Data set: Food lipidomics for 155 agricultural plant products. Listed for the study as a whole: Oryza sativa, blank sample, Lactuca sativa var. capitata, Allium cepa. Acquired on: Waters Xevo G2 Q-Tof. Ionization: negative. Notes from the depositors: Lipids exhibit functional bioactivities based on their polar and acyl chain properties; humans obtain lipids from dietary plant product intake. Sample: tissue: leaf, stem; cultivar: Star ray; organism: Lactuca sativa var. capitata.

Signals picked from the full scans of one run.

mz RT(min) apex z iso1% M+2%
673.467 5.04 1.6e2 - - -
943.638 5.05 6.8e2 - - -
815.562 5.05 4.1e2 - - -
917.673 5.05 3.0e2 - - -
793.595 5.05 2.5e2 - - -
928.617 5.05 2.4e2 - - -
1022.522 5.05 2.2e2 - - -
685.465 5.05 2.0e2 - - -
876.667 5.06 6.7e2 - - -
627.475 5.06 5.5e2 - - -
798.603 5.06 3.3e2 - - -
637.505 5.06 5.3e2 - - -
956.524 5.06 4.9e2 - - -
868.539 5.06 4.6e2 - - -
123.055 5.06 3.2e2 - - -
1069.709 5.06 2.5e2 - - -
697.487 5.06 2.4e2 - - -
997.535 5.06 2.0e2 - - -
182.836 5.06 1.9e2 - - -
855.665 5.06 1.7e2 - - -
944.504 5.07 4.3e2 - - -
828.564 5.07 4.3e2 - - -
1005.508 5.07 3.9e2 - - -
945.490 5.07 3.6e2 - - -
142.882 5.07 2.8e2 - - -
1033.677 5.07 2.1e2 - - -
187.943 5.07 1.6e2 - - -
797.592 5.07 5.1e2 - - -
800.551 5.07 3.4e2 - - -
946.513 5.07 1.8e2 - - -
819.563 5.07 1.6e2 - - -
833.624 5.07 4.2e2 - - -
943.491 5.07 3.5e2 - - -
792.525 5.07 2.5e2 - - -
996.541 5.07 1.8e2 - - -
943.508 5.08 4.0e2 - - -
1002.550 5.08 2.6e2 - - -
638.502 5.08 2.6e2 - - -
628.478 5.08 2.1e2 - - -
869.528 5.08 1.8e2 - - -
669.447 5.08 5.8e2 - - -
804.572 5.08 4.0e2 - - -
199.803 5.08 1.9e2 - - -
794.563 5.08 1.5e2 - - -
956.538 5.09 4.8e2 - - -
997.544 5.09 2.8e2 - - -
697.476 5.09 2.5e2 - - -
107.025 5.09 1.9e2 - - -
868.616 5.09 2.7e2 - - -
886.657 5.09 2.4e2 - - -
110.036 5.09 1.6e2 - - -
896.610 5.09 5.7e2 - - -
861.643 5.09 5.3e2 1 58 -
835.622 5.09 3.8e2 - - -
826.573 5.09 3.7e2 - - -
800.541 5.10 4.0e2 - - -
1043.701 5.10 2.0e2 - - -
882.560 5.10 1.9e2 - - -
672.473 5.10 4.4e2 - - -
1001.549 5.10 4.2e2 - - -
960.487 5.10 3.4e2 - - -
829.575 5.10 2.9e2 - - -
848.594 5.10 2.8e2 - - -
767.552 5.10 2.1e2 - - -
968.520 5.10 2.0e2 - - -
531.439 5.10 1.8e2 - - -
596.452 5.11 6.4e2 1 50 -
862.624 5.11 4.4e2 - - -
845.666 5.11 3.4e2 - - -
320.715 5.11 2.3e2 - - -
123.057 5.11 1.6e2 - - -
926.608 5.12 2.4e2 - - -
626.549 5.12 6.2e2 - - -
828.594 5.12 4.2e2 - - -
627.479 5.12 4.1e2 - - -
805.592 5.12 2.6e2 - - -
535.452 5.12 2.4e2 - - -
961.499 5.12 1.8e2 - - -
860.625 5.12 6.6e2 - - -
322.718 5.12 4.0e2 - - -
849.593 5.12 2.2e2 - - -
1001.565 5.13 4.6e2 - - -
694.461 5.13 4.5e2 - - -
972.709 5.13 2.7e2 - - -
876.625 5.13 3.5e2 - - -
142.882 5.13 2.6e2 - - -
824.541 5.13 2.2e2 - - -
127.050 5.13 1.6e2 - - -
836.617 5.14 5.2e2 - - -
814.563 5.14 5.1e2 - - -
850.593 5.14 1.8e2 - - -
944.526 5.14 1.6e2 - - -
738.604 5.14 2.6e2 - - -
884.639 5.14 2.4e2 - - -
868.604 5.14 2.0e2 - - -
967.541 5.14 1.7e2 - - -
160.843 5.15 1.7e2 - - -
968.539 5.15 2.8e2 - - -
182.837 5.15 1.7e2 - - -
1006.542 5.16 1.9e2 - - -
768.566 5.16 1.6e2 - - -
195.812 5.18 5.8e2 - - -
219.842 5.18 4.6e2 - - -
980.544 5.18 1.6e2 - - -
1592.126 5.20 5.5e2 - - -
982.556 5.20 4.4e2 - - -
219.846 5.20 2.1e2 - - -
1079.410 5.21 6.9e2 1 78 -
1423.978 5.21 5.2e2 1 134 -
199.805 5.21 3.2e2 - - -
1084.408 5.21 2.6e2 - - -
1015.547 5.21 2.1e2 - - -
1074.602 5.21 1.8e2 - - -
531.448 5.23 2.8e2 - - -
935.513 5.23 2.0e2 - - -
1072.394 5.25 3.4e2 - - -
939.096 5.25 3.0e2 - - -
1008.535 5.25 2.9e2 - - -
958.547 5.27 3.1e2 - - -
967.537 5.27 2.9e2 - - -
770.584 5.30 4.8e2 - - -
996.542 5.30 2.9e2 - - -
1020.526 5.30 2.8e2 - - -
962.565 5.30 2.7e2 - - -
1023.510 5.30 2.3e2 - - -
1010.568 5.31 2.3e2 - - -
257.820 5.31 1.7e2 - - -
963.560 5.32 2.8e2 - - -
707.518 5.34 5.2e2 - - -
823.615 5.34 2.1e2 - - -
1007.541 5.35 4.7e2 - - -
1017.546 5.35 2.6e2 1 36 -
197.810 5.37 4.3e2 - - -
322.719 5.37 1.8e2 - - -
884.546 5.37 1.7e2 - - -
843.589 5.37 6.0e2 - - -
940.686 5.37 3.2e2 - - -
969.551 5.38 4.1e2 - - -
109.038 5.38 4.0e2 - - -
794.613 5.38 2.3e2 - - -
709.526 5.38 1.8e2 - - -
1036.582 5.39 5.3e2 1 60 47
840.589 5.39 3.1e2 - - -
724.618 5.39 2.4e2 - - -
743.505 5.39 1.9e2 - - -
1016.554 5.40 5.6e2 - - -
696.472 5.40 4.2e2 - - -
1011.559 5.40 3.1e2 - - -
827.647 5.40 3.0e2 - - -
487.474 5.40 2.2e2 - - -
708.521 5.40 6.6e2 - - -
495.481 5.40 5.9e2 1 39 -
669.452 5.40 5.1e2 - - -
981.566 5.40 4.8e2 1 43 -
951.522 5.40 4.6e2 - - -
810.608 5.40 4.5e2 - - -
721.626 5.40 4.5e2 1 43 -
826.570 5.40 2.7e2 - - -
754.608 5.40 2.3e2 - - -
983.587 5.40 1.6e2 - - -
706.600 5.41 3.7e2 - - -
142.879 5.41 2.9e2 - - -
800.563 5.41 1.9e2 - - -
812.651 5.42 6.9e2 - - -
767.637 5.42 5.8e2 - - -
684.607 5.42 5.7e2 - - -
727.627 5.42 2.5e2 - - -
742.618 5.42 2.2e2 - - -
989.546 5.43 6.6e2 - - -
755.622 5.43 6.6e2 - - -
636.602 5.43 6.3e2 - - -
898.668 5.44 2.8e2 - - -
806.628 5.44 2.6e2 - - -
709.617 5.44 6.1e2 1 19 -
868.620 5.44 5.7e2 - - -
734.560 5.45 6.1e2 - - -
694.461 5.45 4.6e2 - - -
910.653 5.45 4.4e2 - - -
780.606 5.45 3.0e2 - - -
124.051 5.45 2.7e2 - - -
123.056 5.45 1.8e2 - - -
884.644 5.45 4.8e2 - - -
813.638 5.45 3.8e2 - - -
668.612 5.45 2.7e2 - - -
975.740 5.45 4.8e2 - - -
858.626 5.45 3.2e2 - - -
859.609 5.45 1.8e2 - - -
144.882 5.46 4.1e2 - - -
1002.756 5.46 3.8e2 - - -
856.601 5.46 3.4e2 - - -
692.622 5.46 3.4e2 - - -
756.619 5.46 3.1e2 - - -
804.584 5.46 3.0e2 - - -
770.588 5.46 2.7e2 - - -
781.618 5.46 2.4e2 - - -
137.008 5.46 1.8e2 - - -
669.463 5.46 6.2e2 1 32 -
738.629 5.46 5.6e2 - - -
672.469 5.46 4.1e2 - - -
707.514 5.46 3.9e2 - - -
953.519 5.46 3.1e2 - - -
814.573 5.46 2.6e2 - - -
813.618 5.47 3.7e2 - - -
810.606 5.47 3.5e2 - - -
199.808 5.47 3.2e2 - - -
769.570 5.47 5.1e2 - - -
624.483 5.47 2.0e2 - - -
903.716 5.48 3.9e2 - - -
856.697 5.49 6.3e2 - - -
1072.735 5.49 2.7e2 - - -
162.841 5.49 1.8e2 - - -
136.049 5.49 1.7e2 - - -
931.514 5.50 2.6e2 - - -
1015.573 5.50 1.6e2 - - -
880.655 5.52 3.9e2 - - -
880.639 5.54 6.5e2 - - -
983.545 5.54 2.5e2 - - -
967.545 5.55 5.4e2 - - -
961.558 5.55 5.0e2 - - -
1032.559 5.55 2.8e2 - - -
142.879 5.55 2.4e2 - - -
1057.570 5.55 1.8e2 - - -
1071.400 5.55 1.6e2 - - -
531.441 5.56 5.0e2 - - -
889.684 5.56 2.4e2 - - -
874.686 5.56 1.9e2 - - -
1047.587 5.56 1.6e2 - - -
1003.572 5.58 7.0e2 1 68 -
1006.538 5.58 6.3e2 - - -
1021.560 5.58 3.9e2 - - -
982.545 5.59 4.7e2 - - -
137.009 5.59 2.3e2 - - -
1017.591 5.59 1.7e2 - - -
931.501 5.60 3.1e2 - - -
1008.553 5.60 2.3e2 - - -
1019.561 5.60 2.1e2 - - -
864.607 5.60 1.9e2 - - -
286.756 5.60 1.6e2 - - -
826.677 5.60 1.6e2 - - -
696.462 5.61 4.6e2 - - -
731.616 5.61 4.2e2 - - -
676.591 5.61 3.0e2 - - -
1006.735 5.61 1.7e2 - - -
989.492 5.62 6.9e2 - - -
714.625 5.62 6.4e2 - - -
674.587 5.62 6.1e2 - - -
843.618 5.62 4.9e2 - - -
624.497 5.62 3.7e2 - - -
899.649 5.62 2.6e2 - - -
926.682 5.62 2.2e2 - - -
924.654 5.62 1.8e2 - - -
668.624 5.63 4.2e2 - - -
873.633 5.64 4.4e2 - - -
694.446 5.64 2.8e2 - - -
1054.740 5.64 1.8e2 - - -
795.612 5.66 6.6e2 - - -
1398.223 5.66 6.4e2 1 69 -
683.623 5.66 5.9e2 - - -
796.639 5.66 2.5e2 - - -
791.666 5.66 1.7e2 - - -
767.634 5.69 4.6e2 - - -
741.647 5.69 4.6e2 - - -
784.630 5.69 4.2e2 1 62 -
858.481 5.69 4.0e2 - - -
1480.245 5.69 3.9e2 - - -
134.034 5.69 2.5e2 - - -
144.880 5.69 2.4e2 - - -
887.665 5.72 5.9e2 - - -
142.880 5.72 5.1e2 - - -
925.684 5.72 3.2e2 - - -
106.041 5.72 1.9e2 - - -
872.720 5.74 3.6e2 - - -
672.462 5.74 2.6e2 - - -
843.633 5.75 4.5e2 - - -
1051.748 5.75 3.5e2 - - -
123.057 5.75 2.8e2 - - -
887.654 5.77 6.3e2 - - -
885.653 5.77 4.2e2 - - -
814.611 5.77 4.0e2 - - -
844.622 5.77 2.4e2 - - -
843.584 5.77 1.8e2 - - -
815.637 5.78 2.9e2 - - -
868.613 5.78 2.5e2 - - -
197.814 5.78 1.6e2 - - -
938.529 5.79 5.9e2 - - -
860.637 5.79 4.7e2 - - -
124.054 5.79 2.5e2 - - -
1141.736 5.79 2.7e2 - - -
899.661 5.79 1.8e2 - - -
693.458 5.79 5.2e2 - - -
1091.734 5.79 4.1e2 - - -
672.478 5.79 3.7e2 - - -
697.486 5.79 2.3e2 - - -
691.424 5.79 1.5e2 - - -
961.718 5.80 4.0e2 - - -
573.503 5.80 2.9e2 - - -
884.666 5.80 6.1e2 - - -
939.533 5.80 3.6e2 - - -
1051.728 5.80 3.4e2 - - -
910.593 5.80 3.1e2 - - -
670.463 5.80 3.0e2 - - -
1112.724 5.80 2.3e2 - - -
669.451 5.81 4.7e2 - - -
888.665 5.81 2.1e2 - - -
951.524 5.81 5.2e2 - - -
838.642 5.81 4.0e2 - - -
124.051 5.81 2.2e2 - - -
1009.737 5.81 2.2e2 - - -
322.720 5.82 3.2e2 - - -
874.617 5.82 2.9e2 - - -
800.616 5.82 1.8e2 - - -
136.050 5.82 1.8e2 - - -
1080.744 5.82 5.6e2 - - -
814.625 5.82 4.2e2 - - -
924.649 5.82 3.5e2 - - -
1131.685 5.82 3.0e2 - - -
485.278 5.82 2.3e2 - - -
144.882 5.82 3.3e2 - - -
940.694 5.82 2.6e2 - - -
671.464 5.83 5.6e2 - - -
772.641 5.83 2.0e2 - - -
842.590 5.83 5.7e2 - - -
688.602 5.83 3.0e2 - - -
799.603 5.83 2.7e2 - - -
856.613 5.83 2.0e2 - - -
900.666 5.83 1.8e2 - - -
697.476 5.84 2.7e2 - - -
495.479 5.84 2.2e2 - - -
799.620 5.84 1.6e2 - - -
696.467 5.84 3.6e2 - - -
1071.692 5.84 2.2e2 - - -
933.601 5.84 1.6e2 - - -
824.547 5.84 1.6e2 - - -
548.480 5.84 4.0e2 - - -
843.602 5.84 3.9e2 - - -
1069.720 5.84 2.7e2 - - -
322.713 5.84 2.0e2 - - -
888.658 5.85 3.6e2 - - -
224.899 5.85 2.2e2 - - -
148.050 5.85 1.6e2 - - -
939.532 5.85 5.1e2 - - -
1081.759 5.85 2.3e2 - - -
1080.733 5.86 5.4e2 - - -
847.623 5.86 4.2e2 1 60 -
672.467 5.86 3.0e2 - - -
941.696 5.86 2.7e2 - - -
875.643 5.86 2.6e2 - - -
736.553 5.86 2.4e2 - - -
801.627 5.86 2.0e2 - - -
699.636 5.87 5.5e2 - - -
770.647 5.87 3.4e2 1 60 -
769.658 5.87 2.2e2 - - -
862.480 5.87 1.7e2 - - -
693.447 5.87 6.1e2 - - -
900.725 5.87 1.7e2 - - -
844.585 5.88 1.8e2 - - -
695.474 5.89 6.2e2 - - -
754.648 5.89 4.3e2 - - -
771.662 5.89 3.8e2 - - -
715.616 5.89 3.4e2 - - -
724.646 5.90 5.5e2 - - -
763.614 5.90 4.1e2 - - -
752.641 5.90 2.6e2 - - -
1125.709 5.90 2.6e2 - - -
952.729 5.90 2.2e2 - - -
982.717 5.90 1.8e2 - - -
736.652 5.91 5.2e2 - - -
759.653 5.91 2.1e2 - - -
749.653 5.93 6.9e2 1 65 -
713.652 5.93 4.6e2 - - -
792.607 5.93 3.6e2 - - -
951.504 5.93 2.5e2 - - -
868.607 5.93 2.2e2 - - -
703.609 5.94 5.6e2 - - -
887.653 5.94 3.9e2 - - -
144.884 5.94 3.0e2 - - -
923.662 5.96 2.1e2 - - -
142.886 5.96 2.1e2 - - -
137.005 5.97 2.8e2 - - -
935.640 5.97 2.7e2 - - -
925.670 5.97 1.7e2 - - -
650.500 5.98 5.2e2 - - -
901.715 6.00 3.9e2 - - -
672.457 6.00 3.3e2 - - -
696.474 6.00 3.1e2 - - -
838.629 6.00 2.6e2 - - -
863.655 6.00 1.9e2 - - -
1053.763 6.01 6.6e2 - - -
852.662 6.01 2.9e2 1 59 -
1055.776 6.01 2.6e2 - - -
848.666 6.01 2.2e2 - - -
868.611 6.06 2.7e2 - - -
599.529 6.09 2.9e2 - - -
123.058 6.09 2.1e2 - - -
872.552 6.10 4.8e2 - - -
1081.753 6.10 3.2e2 - - -
697.483 6.10 3.2e2 - - -
197.810 6.11 6.0e2 - - -
322.715 6.11 3.4e2 - - -
938.535 6.12 5.6e2 - - -
